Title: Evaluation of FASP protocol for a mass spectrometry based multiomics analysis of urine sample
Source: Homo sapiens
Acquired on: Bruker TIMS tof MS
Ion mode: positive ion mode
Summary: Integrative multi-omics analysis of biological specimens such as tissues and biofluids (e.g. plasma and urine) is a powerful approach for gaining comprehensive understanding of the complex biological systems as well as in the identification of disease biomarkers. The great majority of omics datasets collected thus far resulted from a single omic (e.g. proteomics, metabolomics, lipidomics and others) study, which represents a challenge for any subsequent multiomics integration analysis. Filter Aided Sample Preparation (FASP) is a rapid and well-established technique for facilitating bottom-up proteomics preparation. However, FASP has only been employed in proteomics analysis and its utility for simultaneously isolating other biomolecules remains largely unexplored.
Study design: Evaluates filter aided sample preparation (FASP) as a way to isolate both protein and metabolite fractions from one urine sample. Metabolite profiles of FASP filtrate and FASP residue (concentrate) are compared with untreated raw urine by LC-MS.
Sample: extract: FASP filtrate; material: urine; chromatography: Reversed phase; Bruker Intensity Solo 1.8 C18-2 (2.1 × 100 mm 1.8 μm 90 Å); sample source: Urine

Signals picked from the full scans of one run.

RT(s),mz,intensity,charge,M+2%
395,209.125,3.2e3,-,-
395,208.094,3.1e3,-,-
395,433.259,9.0e3,1,-
395,310.124,5.9e3,1,-
395,286.197,2.2e3,-,-
396,371.139,6.9e3,-,-
396,344.201,3.0e3,1,-
396,366.113,2.5e3,-,-
396,510.158,2.4e3,1,-
396,169.131,2.0e3,-,-
396,451.121,2.0e3,-,-
396,182.079,1.9e3,-,-
396,285.140,1.9e3,-,-
396,229.151,1.8e3,-,-
397,217.094,7.7e3,1,-
397,144.078,4.5e3,-,-
397,440.204,4.5e3,1,-
397,378.161,2.1e3,1,-
397,63.022,5.6e3,-,-
397,167.068,2.8e3,-,-
397,259.198,2.2e3,-,-
397,359.131,1.9e3,-,-
398,191.051,3.3e3,-,-
398,172.037,2.4e3,-,-
398,318.223,6.6e3,-,-
398,360.064,5.8e3,1,-
398,356.165,4.5e3,1,-
398,291.082,3.6e3,-,-
398,62.014,3.1e3,-,-
398,365.079,2.8e3,1,-
398,211.141,2.6e3,-,-
398,468.115,2.2e3,-,-
398,449.101,2.1e3,-,-
398,248.182,1.8e3,-,-
399,200.104,7.4e3,1,-
399,340.171,5.1e3,-,-
399,331.190,3.7e3,-,-
399,301.081,3.0e3,1,-
399,212.087,2.1e3,-,-
399,268.186,2.3e3,-,-
399,740.331,2.2e3,1,-
399,303.097,2.0e3,-,-
400,480.248,2.7e3,1,-
400,346.192,2.4e3,-,-
400,237.071,2.2e3,-,-
400,304.044,2.2e3,-,-
400,546.292,1.9e3,-,-
401,467.112,8.9e3,-,-
401,280.151,4.6e3,-,-
401,420.125,2.2e3,-,-
401,489.093,1.9e3,-,-
401,321.176,1.8e3,-,-
401,372.181,7.1e3,1,-
401,138.064,5.0e3,-,-
401,355.154,4.1e3,-,-
401,269.157,3.5e3,-,-
401,281.153,2.3e3,-,-
401,303.137,2.3e3,-,-
402,251.082,3.6e3,-,-
402,409.178,2.7e3,1,-
402,391.094,2.7e3,-,-
402,133.084,1.8e3,-,-
402,344.111,1.7e3,-,-
402,297.177,4.8e3,1,-
402,234.055,4.3e3,-,-
402,330.223,2.0e3,-,-
402,235.056,1.8e3,-,-
402,190.105,1.7e3,-,-
403,225.120,9.1e3,1,-
403,466.223,4.0e3,1,-
403,463.126,2.6e3,1,-
403,382.108,2.2e3,-,-
403,225.071,1.9e3,-,-
403,327.082,8.4e3,1,12
403,281.096,2.4e3,-,-
403,223.094,2.4e3,-,-
403,293.112,2.2e3,-,-
404,441.144,8.1e3,-,-
404,177.052,8.1e3,1,-
404,407.089,8.1e3,1,-
404,423.134,6.8e3,1,-
404,369.076,6.6e3,1,-
404,326.192,5.8e3,-,-
404,227.135,4.3e3,-,-
404,239.136,4.2e3,1,-
404,185.126,3.0e3,-,-
404,193.047,2.4e3,-,-
405,346.218,3.0e3,1,-
405,209.041,2.7e3,-,-
405,149.058,2.7e3,-,-
405,210.080,2.6e3,-,-
405,439.213,2.3e3,-,-
405,389.212,2.1e3,-,-
405,487.164,4.0e3,1,-
405,445.139,3.6e3,-,-
405,342.186,3.5e3,1,-
405,383.091,3.5e3,1,-
405,223.141,3.3e3,-,-
405,311.136,3.3e3,-,-
405,301.171,3.1e3,-,-
405,431.215,2.5e3,1,-
405,427.129,2.3e3,-,-
405,453.180,1.8e3,-,-
406,318.223,8.3e3,1,-
406,185.078,4.9e3,1,-
406,231.109,4.2e3,-,-
406,320.117,3.1e3,-,-
406,357.114,1.9e3,-,-
407,259.105,5.1e3,1,-
407,385.108,4.6e3,-,-
407,277.115,4.1e3,1,-
407,289.034,3.4e3,1,-
407,109.027,3.3e3,-,-
407,232.114,2.1e3,-,-
407,367.097,2.0e3,-,-
408,278.138,8.2e3,1,-
408,258.166,5.1e3,1,-
408,261.112,3.9e3,-,-
408,317.145,3.0e3,1,-
408,392.174,2.4e3,1,-
408,184.058,4.7e3,1,-
408,206.040,2.5e3,-,-
408,229.013,2.0e3,-,-
408,179.068,2.0e3,-,-
408,407.184,2.0e3,-,-
408,324.139,1.7e3,-,-
409,306.043,5.9e3,1,-
409,192.063,5.6e3,1,-
409,294.044,5.1e3,1,-
409,402.228,3.7e3,-,-
409,254.098,3.4e3,-,-
409,269.109,3.3e3,1,-
409,387.196,3.0e3,1,-
409,175.146,3.0e3,-,-
409,207.023,2.7e3,-,-
409,193.156,2.6e3,-,-
409,225.058,2.2e3,-,-
409,385.201,2.1e3,-,-
409,227.125,2.1e3,-,-
409,285.120,2.0e3,-,-
409,279.166,2.0e3,-,-
409,342.064,1.8e3,-,-
409,328.098,4.2e3,-,-
409,252.083,4.0e3,1,-
409,152.068,3.8e3,-,-
409,354.077,3.6e3,1,-
409,317.116,3.5e3,-,-
409,351.065,2.3e3,-,-
409,257.008,1.8e3,-,-
410,315.150,2.3e3,1,-
410,183.061,1.8e3,-,-
410,153.052,1.7e3,-,-
410,394.239,9.5e3,1,-
410,285.081,5.6e3,1,-
410,157.074,4.2e3,1,-
410,302.145,3.7e3,-,-
410,430.220,1.9e3,-,-
411,245.089,5.9e3,1,-
411,203.079,4.4e3,1,-
411,195.062,4.3e3,-,-
411,221.089,4.1e3,-,-
411,217.095,3.5e3,-,-
411,175.084,2.9e3,-,-
411,360.186,2.7e3,1,-
411,393.074,2.2e3,-,-
411,201.109,1.8e3,-,-
412,244.093,8.4e3,-,-
412,215.172,3.6e3,-,-
412,269.145,2.4e3,-,-
412,229.061,2.3e3,-,-
412,401.137,2.3e3,-,-
412,314.192,1.9e3,-,-
412,637.324,6.2e3,1,-
412,223.141,4.3e3,1,-
412,100.074,3.0e3,-,-
412,324.176,2.8e3,-,-
412,303.097,2.1e3,-,-
413,470.214,3.0e3,1,-
413,428.204,2.7e3,1,-
413,378.163,2.2e3,-,-
413,421.163,2.8e3,-,-
413,310.161,2.4e3,-,-
414,416.207,4.3e3,-,-
414,583.140,3.4e3,1,-
414,284.088,3.3e3,2,-
414,553.181,2.4e3,-,-
414,446.215,2.2e3,-,-
414,399.179,2.1e3,-,-
415,734.320,1.8e3,1,-
416,433.231,4.4e3,1,-
416,831.275,4.0e3,-,-
416,322.128,2.1e3,-,-
416,846.240,1.8e3,-,-
416,41.038,4.4e3,-,-
416,480.180,2.5e3,-,-
417,847.245,1.9e3,-,-
417,232.187,4.9e3,-,-
417,304.207,3.2e3,1,-
417,60.080,2.8e3,-,-
417,214.177,2.2e3,-,-
